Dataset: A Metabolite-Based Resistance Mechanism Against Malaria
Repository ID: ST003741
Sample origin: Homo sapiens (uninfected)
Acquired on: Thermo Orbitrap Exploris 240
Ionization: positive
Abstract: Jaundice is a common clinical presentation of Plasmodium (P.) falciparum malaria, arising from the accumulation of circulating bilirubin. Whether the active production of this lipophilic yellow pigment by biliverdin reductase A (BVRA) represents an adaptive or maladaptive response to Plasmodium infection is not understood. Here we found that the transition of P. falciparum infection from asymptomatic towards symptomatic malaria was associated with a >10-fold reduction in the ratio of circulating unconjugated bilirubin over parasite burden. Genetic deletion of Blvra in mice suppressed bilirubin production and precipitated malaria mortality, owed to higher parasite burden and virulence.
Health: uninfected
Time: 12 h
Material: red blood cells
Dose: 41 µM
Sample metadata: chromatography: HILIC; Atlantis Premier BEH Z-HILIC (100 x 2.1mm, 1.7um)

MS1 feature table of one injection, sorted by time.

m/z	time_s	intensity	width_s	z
540.2330	51	1.6e5	6	-
312.2375	51	1.6e5	4	-
116.1067	51	1.3e5	12	-
599.2488	51	1.3e5	4	-
604.4071	51	1.3e5	5	-
576.3764	52	5.7e5	6	-
196.0965	52	5.4e5	4	-
224.0913	52	4.4e5	5	-
620.4026	52	4.2e5	6	1
242.1020	52	2.9e5	4	-
664.4288	52	2.7e5	6	-
255.1124	52	2.6e5	7	-
286.3100	52	1.4e5	6	-
240.0863	52	1.3e5	6	-
454.3884	52	1.2e5	4	-
496.2070	52	9.1e4	5	-
395.1806	52	8.4e4	4	-
317.1126	53	6.6e5	4	-
548.3453	53	6.5e5	6	1
450.3570	53	6.0e5	5	1
393.1650	53	5.4e5	6	-
592.3713	53	5.1e5	6	1
331.1647	53	4.0e5	4	-
636.3976	53	3.4e5	6	-
511.3264	53	2.6e5	6	-
237.1329	53	2.4e5	6	-
421.1598	53	1.8e5	4	-
533.3398	53	1.7e5	8	-
378.2016	53	1.6e5	5	-
524.2017	53	1.5e5	5	-
449.3441	53	1.4e5	6	-
409.1600	53	1.3e5	6	-
647.2701	53	1.1e5	5	-
577.3656	53	1.1e5	4	-
285.1228	53	1.0e5	4	-
377.1338	53	1.0e5	5	-
422.3258	54	6.7e5	5	1
300.2892	54	6.1e5	5	-
412.3414	54	5.9e5	6	1
198.1485	54	4.2e5	4	-
